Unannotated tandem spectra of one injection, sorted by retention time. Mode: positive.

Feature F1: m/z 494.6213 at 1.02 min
96.1283=166 106.8735=138 135.0032=194 158.9617=194 216.0067=194
216.9172=138 221.9277=174 226.9528=1000 227.9528=138 270.3186=198
271.3183=146 281.8074=205 288.9205=364 294.9398=518 298.8730=162
350.8864=166 357.1545=186 358.9666=202 362.9197=328 379.9112=174
382.8644=281 395.8639=178 418.8774=158 430.8407=166 437.1871=166
439.4283=154 460.2919=198 492.5479=214

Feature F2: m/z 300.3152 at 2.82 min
97.0637=411 123.0407=402 140.1428=813 143.0191=430 162.9734=421
163.1285=411 171.1226=411 173.1222=524 188.0830=439 194.0675=533
211.0610=449 218.0909=514 223.0999=411 225.0463=645 225.7769=514
235.1687=626 240.9879=673 254.1111=458 257.9784=449 258.9665=421
263.7371=1000 264.2265=495 271.0885=561 276.0811=524 281.0692=476
281.1436=467 291.7704=551 298.3188=411

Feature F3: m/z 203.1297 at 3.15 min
96.9953=333 100.8583=359 101.0002=393 111.1140=367 119.0469=350
128.0176=479 132.0884=427 134.0347=624 134.9762=419 147.0209=367
150.0595=436 152.9470=410 155.9763=359 156.0832=367 159.0755=342
161.0516=402 162.0499=829 162.9721=1000 168.1092=393 178.9886=291
180.9845=555 181.0066=427 201.0737=273

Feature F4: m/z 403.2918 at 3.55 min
141.0686=260 166.0630=282 183.1115=282 212.0990=277 239.1662=232
249.2427=339 262.1467=237 269.1157=254 270.1416=232 274.1231=249
287.1589=282 289.0130=249 297.1884=237 301.2221=254 307.1941=266
310.9411=237 313.1766=237 319.0314=282 323.1996=350 335.1817=271
340.2198=243 343.9261=249 356.8681=288 365.0296=271 376.3304=249
395.0350=260 397.1972=282 401.2293=1000

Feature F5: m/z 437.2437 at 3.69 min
135.0742=399 171.1007=399 199.0936=319 206.8921=348 207.0954=362
208.1160=333 218.1546=297 221.0058=312 221.0856=341 231.0353=305
241.1947=341 267.0990=341 291.1224=384 306.1355=305 309.1648=312
316.1556=551 329.1758=312 339.2076=370 351.9013=319 352.9098=355
357.1985=333 358.0155=377 364.1747=457 374.9305=362 378.3596=312
419.2420=333 435.2277=413 435.2715=1000

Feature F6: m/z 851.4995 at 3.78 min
206.8806=44 230.2858=42 437.1941=1000 438.1974=355 439.2013=131

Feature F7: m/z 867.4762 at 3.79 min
437.1972=41 450.2362=44 453.1677=1000 454.1696=293 455.1661=131
456.1651=43

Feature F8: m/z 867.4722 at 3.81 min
128.9587=74 226.9490=71 240.1047=69 279.2028=72 327.1494=67
361.2259=75 382.4493=60 398.8598=67 437.1941=169 438.2017=63
447.2723=55 451.2663=96 453.1667=1000 454.1685=774 455.1687=183
455.2950=71 456.1700=56 567.9076=55 711.3051=64 765.7589=56
795.7245=58 807.0803=55 820.5386=56 822.1467=67 831.4210=60

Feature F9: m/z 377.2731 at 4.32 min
103.0753=539 118.0773=604 153.0517=483 170.1031=495 181.1156=506
191.0848=604 197.9250=517 201.1347=495 222.8945=483 245.1046=637
247.9664=483 261.1689=571 267.2004=473 275.1276=890 275.9750=517
280.1990=616 300.9156=495 303.1388=473 305.1656=583 317.2044=473
331.1940=483 335.9546=583 337.2141=483 339.1611=483 346.1403=725
363.3634=517 375.2077=1000 375.2474=890

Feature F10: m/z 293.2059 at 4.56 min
117.9954=622 133.1041=756 135.0771=524 136.9242=451 140.9487=634
147.0804=549 149.1339=488 158.9567=464 159.1173=915 160.1361=646
161.1367=537 165.8843=646 187.1177=573 201.1577=598 204.1005=598
210.1368=537 211.9840=524 212.9905=537 214.0051=634 214.9230=561
218.1261=500 219.1323=573 243.1775=439 273.0448=537 273.2125=683
275.2026=451 291.1506=1000 291.3360=451

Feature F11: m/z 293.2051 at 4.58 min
97.9177=367 107.0484=273 125.9964=273 132.9855=281 140.9151=352
144.0055=336 151.0059=344 160.1357=1000 161.1367=398 162.1436=391
178.8497=320 179.1479=344 186.1419=406 189.0306=414 190.9147=336
202.9906=312 224.9316=359 235.1099=281 240.8251=320 247.1624=305
250.9368=328 255.0892=391 257.0729=367 262.2704=320 273.2267=414
277.7238=305 291.1361=531 291.1890=789

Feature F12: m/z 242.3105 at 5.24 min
157.0140=732 168.8193=714 179.0053=768 186.1859=964 186.9224=1000
205.1033=964 215.0463=804 222.9136=839

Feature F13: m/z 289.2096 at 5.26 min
135.0521=678 139.0703=712 141.0673=627 144.0990=864 158.9472=746
160.1313=593 166.8600=627 169.0830=1000 205.2084=610 220.9334=644
247.1724=712 252.1556=593 254.9183=678 273.2133=627 286.8003=678
287.1216=746 287.2790=746

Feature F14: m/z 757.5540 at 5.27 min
274.7217=942 275.1242=1000 289.9223=750 302.8392=692 331.1703=692
357.2015=923 375.2068=673 392.2550=961 606.7502=692 629.8450=923
649.1768=750 671.7165=769 671.7887=808 692.7856=673 725.0208=1000
753.5172=481

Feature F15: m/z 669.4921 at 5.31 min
153.0917=666 186.0879=750 230.1031=600 287.0493=850 289.1697=650
300.1578=750 321.2050=584 333.2044=700 349.2173=750 374.8712=1000
387.8607=584 401.2292=533 403.2314=550 403.2862=666 407.1833=784
417.2221=850 432.8591=650 536.1625=600 544.4785=600 553.8160=666
602.8251=717 622.7981=683 623.4091=867 626.7272=584

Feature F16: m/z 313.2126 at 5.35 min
135.0427=581 138.0209=594 149.1001=513 165.0885=757 175.0149=757
186.9167=554 205.1141=500 224.9409=1000 230.8825=500 248.8956=527
257.1027=392 263.1286=622 266.9868=513 272.1288=757 272.2962=594
282.8174=622 285.9447=513 296.2682=527 304.1145=513 311.2027=554
311.2484=635

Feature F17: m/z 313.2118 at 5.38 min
143.0807=878 158.9283=592 187.1099=918 189.1267=836 197.0254=836
215.1394=796 220.1708=755 231.1729=898 233.2559=796 250.7418=1000
255.1786=938 273.0750=796 275.1603=755 279.0920=898 283.9731=980
290.0508=714 307.0851=775 310.9747=734 311.1607=734 311.2028=714

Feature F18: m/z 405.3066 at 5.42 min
109.0921=481 139.0371=356 165.1266=356 171.0755=452 171.1145=500
187.1178=404 193.9648=385 196.2299=423 211.1476=394 219.1412=385
227.1034=423 229.1229=481 249.1465=423 258.1364=452 259.1348=481
286.1495=510 293.1764=404 315.1920=481 331.9266=356 341.1909=577
346.0005=538 349.1982=433 365.0807=375 373.2390=433 386.0206=414
390.1678=394 402.2473=692 403.2473=1000

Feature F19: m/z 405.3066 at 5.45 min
101.9474=191 139.1123=251 147.0757=195 163.0748=232 179.1000=181
186.9845=219 201.0619=200 219.1030=205 221.1193=181 225.9086=181
247.1312=246 257.1081=195 277.1803=191 278.9720=219 283.2708=186
293.1339=228 298.6976=214 321.2154=400 323.1726=200 328.9139=209
348.9493=191 362.3714=191 381.0523=251 387.9034=195 388.2562=195
402.2355=191 403.2061=223 403.2498=1000

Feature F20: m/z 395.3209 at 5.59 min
96.0892=94 105.0669=92 117.0679=107 119.0851=123 149.0222=101
157.0858=103 175.0910=94 197.0614=130 201.1493=125 231.0515=119
259.1316=110 289.1395=125 292.1585=139 293.1661=96 300.9266=130
315.1920=107 317.1832=119 327.9257=125 335.1754=101 348.8451=96
352.4107=125 354.0636=94 355.2027=94 357.1458=96 359.2153=98
372.9545=101 393.1644=94 393.2614=1000

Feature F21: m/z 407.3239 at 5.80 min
107.0853=57 155.0175=73 157.0930=54 179.0730=55 180.1476=53
204.8912=46 233.1123=44 235.0912=44 239.0402=59 247.1713=46
249.1492=46 257.0724=54 267.2038=49 277.1830=65 290.1447=70
305.3222=45 306.8539=65 322.0996=44 323.2219=54 329.2416=51
342.1282=55 359.2109=45 374.2114=55 377.2584=46 380.9388=72
388.2788=55 405.1891=46 405.2585=1000

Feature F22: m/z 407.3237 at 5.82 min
185.0952=77 224.9164=60 235.1310=84 237.1122=79 245.1547=67
247.8601=84 292.9034=67 299.1547=62 331.2124=62 338.3846=89
339.7769=62 341.2567=89 352.8549=83 369.8365=98 390.1987=77
391.1976=64 405.2614=1000

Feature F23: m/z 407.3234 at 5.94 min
175.9024=187 181.1048=202 194.0501=187 201.0951=237 210.0872=197
221.1363=303 225.0414=273 232.0166=202 258.0909=192 277.2556=192
282.0269=187 289.1894=283 291.1484=237 329.2448=192 335.2327=222
337.1188=232 339.2228=187 344.1107=227 352.3013=212 383.0769=207
389.9504=227 405.1806=303 405.2535=1000 405.2943=293

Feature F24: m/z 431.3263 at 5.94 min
157.0729=544 208.1106=736 209.0848=647 226.9490=780 240.9696=588
297.1888=721 298.9580=677 303.8564=632 321.9100=515 334.8320=677
339.8937=544 347.1959=603 361.2309=544 400.3010=765 401.2610=691
411.1905=632 411.3277=588 429.2474=544 429.3100=1000

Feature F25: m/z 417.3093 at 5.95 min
149.0266=400 151.0715=391 153.0467=495 184.0920=371 273.1098=495
286.1554=391 293.1857=343 297.1340=381 313.1736=438 323.8837=486
336.0237=410 350.8858=238 355.0967=543 357.2033=362 358.2081=391
361.1515=438 415.2525=1000 415.2966=276

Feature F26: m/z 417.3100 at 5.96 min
109.0752=336 133.0632=297 133.1068=271 133.9806=245 145.9481=239
149.0923=374 170.0526=226 196.7706=323 197.1280=271 219.9515=329
221.9361=239 226.9529=226 228.1596=290 235.0941=278 250.9362=226
275.1320=284 277.9022=265 297.0896=290 314.2029=252 318.1407=245
319.2170=252 329.1317=187 347.1517=245 399.2276=174 399.7958=284
415.2112=258 415.2425=1000 415.3030=226

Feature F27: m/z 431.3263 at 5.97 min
155.0730=461 159.1145=585 215.1677=393 226.9457=1000 244.8461=539
263.1212=472 300.1395=652 307.1396=494 318.8083=450 321.1360=494
331.1868=472 345.1600=416 357.1735=427 386.1761=472 401.2573=461
408.2306=506 413.2228=416 429.2206=270 429.2687=742

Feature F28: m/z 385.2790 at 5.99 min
109.0274=700 151.0740=850 158.0720=800 218.9433=750 222.1317=717
243.1707=617 262.2117=584 271.1504=750 273.8997=1000 289.0710=700
315.8061=900 317.2008=617 323.1251=600 324.9877=750 343.1297=817
347.3258=800 348.0456=600 362.0292=600 383.2164=517 383.2802=717

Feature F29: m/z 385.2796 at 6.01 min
107.0789=396 135.0813=475 136.0822=465 143.0919=416 158.9286=485
163.9112=406 165.9017=386 177.1077=455 177.1528=436 224.1258=584
248.9038=455 249.2241=524 273.1459=386 283.0369=653 283.1607=485
285.1916=436 288.1176=535 289.1486=465 323.1928=426 327.1827=396
344.2431=416 381.3422=445 382.1975=386 382.2617=406 383.1161=416
383.2142=832 383.2447=1000 383.2753=386

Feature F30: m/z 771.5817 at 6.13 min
135.0506=185 175.1475=236 226.9545=190 264.1275=272 276.0957=215
301.1433=302 328.2365=246 371.1591=190 385.2319=528 386.2270=226
391.1909=261 407.2719=1000 408.2855=487 419.2934=220 429.3226=226
432.2774=215 435.2343=185 459.2384=272 491.2062=185 498.8932=200
566.8828=390 575.8911=277 586.8391=231 588.3439=205 660.8669=190
685.3872=236 705.0767=236 710.8315=246

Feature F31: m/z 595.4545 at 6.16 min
142.0670=450 168.2127=560 175.1368=450 195.0980=470 214.1138=370
259.1099=380 270.9815=390 271.1485=420 274.9196=540 287.9639=360
298.8667=370 308.1461=400 315.1899=770 317.1121=1000 317.2040=530
318.2128=410 319.1194=380 320.1539=510 331.1808=520 333.1608=380
347.1813=430 378.1953=370 381.2545=380 431.0307=460 469.2440=380
494.8059=410 563.3489=350 592.2059=350

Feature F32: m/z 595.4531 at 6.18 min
90.9795=707 139.0380=505 140.0770=454 155.0657=939 171.0580=374
183.1119=1000 204.0700=353 238.1499=475 243.1223=394 269.8000=505
297.0632=363 301.1418=798 302.1448=596 303.1435=444 315.1534=454
316.1149=414 316.1970=616 317.0779=424 317.1125=787 317.2230=404
318.9229=404 373.7849=505 377.1702=434 425.1186=424 472.2050=384
506.2149=586 535.2534=424 591.6583=444

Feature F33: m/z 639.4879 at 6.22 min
127.0381=563 148.1209=513 186.0871=1000 203.0623=513 246.1069=613
269.2024=463 277.1424=475 302.1399=488 307.0850=538 315.1911=563
358.1454=525 360.2307=575 363.2507=550 365.7122=525 375.2137=500
385.2454=475 391.1924=500 392.1867=563 396.2836=488 407.8737=500
431.2810=550 477.2950=488 554.2960=488 555.3205=638 559.3038=575
577.1132=488 611.0831=613 639.4846=700

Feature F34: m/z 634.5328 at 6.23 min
109.1035=646 133.0874=661 149.0960=846 158.9627=677 193.0799=569
209.1092=677 222.9463=723 247.2100=569 263.1482=661 288.9235=769
299.0798=600 303.1991=661 348.8714=661 355.2217=615 373.1584=677
379.1863=631 382.1523=769 385.2326=1000 391.1904=585 420.1814=600
422.8940=692 428.9015=846 430.9082=631 476.7909=615 546.8148=784
560.1229=615 610.1931=615 618.4205=585

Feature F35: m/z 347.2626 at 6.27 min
63.0138=436 103.0524=427 132.0908=409 145.0984=400 159.1184=418
172.1254=418 173.0967=436 175.1210=446 185.1316=436 196.0998=627
203.1787=373 207.1201=373 213.1192=409 216.1450=391 219.1008=409
223.0593=436 229.8411=482 239.1368=373 246.9129=418 247.1631=400
270.7915=573 281.9817=418 283.2034=436 299.2023=382 307.0398=418
327.2402=418 335.0556=482 345.2026=1000

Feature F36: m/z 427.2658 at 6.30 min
107.9716=971 129.0690=667 132.0953=580 159.1207=812 201.1669=522
220.1445=507 223.1248=667 232.9371=507 253.0947=609 267.1917=884
279.1884=551 288.9200=1000 292.0296=580 295.2039=884 324.3179=449
326.3352=667 329.1738=522 343.2523=551 359.2191=507 359.3628=710
360.2154=565 360.2456=580 373.1965=884 379.1861=551 424.2514=449
425.1513=507 425.2214=536

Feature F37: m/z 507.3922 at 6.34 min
129.0689=603 143.0266=575 155.0662=822 172.0692=726 197.0453=520
198.0801=712 226.0197=534 227.1219=630 239.9464=507 243.1141=808
257.0669=630 261.0384=712 287.1470=712 289.1397=520 293.2141=657
317.1592=603 326.8781=603 353.2254=589 370.8745=534 419.1823=534
435.2291=575 439.1381=575 441.4737=562 450.9643=534 464.0596=575
469.7650=849 470.2611=630 505.2782=1000

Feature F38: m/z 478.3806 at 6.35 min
107.9633=235 135.0572=235 171.0215=289 182.1035=219 225.1083=209
244.8814=230 245.8975=203 286.1407=294 287.0829=235 309.6634=214
319.0045=273 319.2214=219 329.1931=209 332.1406=219 367.1517=294
368.0100=214 389.7392=300 408.2793=214 432.2661=251 434.0302=219
434.2546=1000 435.3951=214 441.6744=209 448.2725=235 449.2778=337
450.1323=219 476.2475=433 476.3387=246

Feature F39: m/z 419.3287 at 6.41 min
135.0064=257 147.0379=200 149.0959=333 151.1071=224 153.0332=181
161.1350=257 166.0928=233 170.0239=238 181.0178=238 196.0969=181
243.0696=181 269.1501=200 275.1263=424 279.0920=205 286.8875=181
301.1583=181 305.2188=219 346.1968=191 349.4326=200 357.1593=210
364.0170=191 364.0587=195 385.2507=200 401.2308=195 414.4586=186
416.3357=181 417.0573=205 417.2575=1000

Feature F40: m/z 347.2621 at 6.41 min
105.0699=506 107.0844=532 115.0538=557 118.0829=709 145.1006=620
149.0546=557 149.0959=633 151.1071=519 159.1132=519 171.1179=570
189.1682=545 197.2437=545 211.1426=519 213.1248=658 215.9079=633
218.1239=595 220.9305=608 221.1182=620 226.0228=532 229.1084=760
233.0587=646 242.2761=620 265.1985=557 272.2437=848 281.1915=633
299.1923=1000 330.2541=519 345.2030=608

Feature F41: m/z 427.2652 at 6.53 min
82.0363=246 135.0509=349 136.0536=200 173.1047=282 175.0447=267
179.1064=226 185.1372=256 197.0764=241 201.0262=205 210.1379=251
226.9575=379 234.1113=210 251.7516=205 256.0826=179 274.1516=195
287.9776=210 288.9182=200 304.8787=200 315.1416=1000 316.1417=323
329.1852=272 329.2418=344 337.1936=205 359.2688=282 387.2036=205
406.3887=185 420.3614=226 425.2793=328

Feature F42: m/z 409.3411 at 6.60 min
124.9080=51 135.0046=50 140.9597=66 209.1129=41 245.1130=42
250.1761=54 263.1201=53 263.1459=51 273.9579=54 291.0694=42
297.1604=46 301.1629=49 305.1749=85 339.1630=43 340.0834=47
343.2288=41 350.2155=54 367.0961=52 371.1609=43 373.2327=45
375.2536=43 397.9543=44 403.3389=44 407.2062=49 407.2744=1000

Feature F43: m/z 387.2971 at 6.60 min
164.0330=725 181.9164=461 182.9754=406 197.0909=439 219.1310=483
220.1041=550 257.1447=494 262.9200=396 277.0327=461 277.2049=483
326.3258=417 347.2022=406 349.2741=406 384.2010=428 384.6978=461
385.1779=1000 385.2335=692 385.2870=461

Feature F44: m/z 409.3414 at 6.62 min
128.0610=124 148.9702=116 171.0769=113 192.1168=158 195.0986=100
201.1197=139 213.0443=103 222.9916=105 240.9471=153 255.1797=126
275.7029=113 285.1791=95 291.1474=108 292.9019=100 301.1387=139
303.1828=111 305.1732=137 333.2380=126 343.2115=142 345.7946=103
359.2356=95 360.8780=103 371.1635=92 373.2365=92 374.2558=163
386.7533=150 406.2773=124 407.2747=1000

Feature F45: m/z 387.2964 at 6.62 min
121.0400=573 128.0677=355 166.0704=355 201.1197=391 279.2327=318
315.1122=491 315.8826=318 342.1182=336 384.4207=318 385.1782=427
385.2377=691 385.2939=1000 385.3835=327

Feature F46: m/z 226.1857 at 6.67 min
72.0651=188 105.0662=184 128.9498=162 129.0695=141 133.9478=155
134.0967=1000 135.0971=141 137.0561=159 139.9834=148 151.1077=159
158.9734=224 170.0947=155 185.9806=144 186.9566=152 190.9273=148
197.1356=148 199.0596=130 202.0380=148 209.1158=202

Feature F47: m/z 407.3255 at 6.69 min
80.1124=124 135.0808=129 137.9801=121 161.0927=135 181.0881=135
182.1742=143 195.1181=132 215.1376=140 223.1296=659 226.9460=124
246.0640=143 250.0282=170 263.1213=297 284.3095=124 294.9659=140
296.2145=118 305.1727=1000 319.1750=118 321.3059=135 327.1566=121
338.2658=126 347.1836=137 361.9107=137 376.8587=132 377.2567=165
382.2859=121 405.1936=135 405.2618=277

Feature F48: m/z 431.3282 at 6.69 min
119.0773=236 131.0847=212 139.0808=217 158.9733=226 159.0787=250
167.0848=203 187.1411=222 191.8770=222 226.9482=307 247.1311=708
248.1336=207 249.1047=212 291.1625=207 318.2210=255 329.1723=693
342.1450=198 342.1825=264 351.9230=207 358.2483=222 362.9297=212
373.2339=462 374.2377=231 384.1751=207 414.0264=203 426.8245=198
429.2258=297 429.2578=316 429.3172=1000

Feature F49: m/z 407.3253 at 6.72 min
125.9353=144 150.0699=149 168.0971=146 175.0682=121 178.0830=130
181.0835=169 182.1044=138 187.0839=141 193.1635=158 200.1249=115
223.1301=1000 224.1382=203 247.1358=127 256.1943=115 291.1407=115
295.2393=115 305.1707=363 317.1687=304 318.1785=127 344.1465=115
350.8887=127 359.2169=124 360.8831=186 369.1538=115 377.2623=115
381.0692=118 384.1244=115 405.2577=307

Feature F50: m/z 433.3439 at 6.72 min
181.0908=61 204.0737=61 218.1189=61 226.9640=76 235.1359=64
247.1302=184 247.9435=58 250.9730=70 254.0304=67 288.9245=54
289.1364=98 299.1979=58 313.3064=73 329.1696=188 330.1723=108
345.1697=54 353.7657=57 373.2371=67 375.7162=54 399.2175=56
403.2950=63 415.1568=60 428.1657=68 430.3214=56 430.3713=88
431.2769=1000 431.3791=71 431.7883=73

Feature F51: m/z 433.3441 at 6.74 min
106.9509=61 149.0260=61 156.0341=66 181.0880=81 195.1179=74
206.1281=62 207.1005=69 213.0587=62 219.1043=65 247.1297=71
250.1150=66 256.1181=59 275.1545=71 289.1408=134 301.1408=69
307.1347=61 330.1756=62 373.2373=98 374.2380=92 375.0143=64
386.1781=59 399.7223=56 403.2467=59 414.1840=56 418.1457=79
430.3326=72 431.1909=82 431.2752=1000

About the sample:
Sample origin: Cyanobacteria
MS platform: maXis
Study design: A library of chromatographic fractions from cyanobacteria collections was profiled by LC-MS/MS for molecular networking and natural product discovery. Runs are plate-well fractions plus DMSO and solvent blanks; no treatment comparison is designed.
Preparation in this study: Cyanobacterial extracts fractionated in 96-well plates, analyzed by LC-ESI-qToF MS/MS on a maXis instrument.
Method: LC-ESI-qToF MS/MS, maXis
Dataset: Cyanobacteria
MassIVE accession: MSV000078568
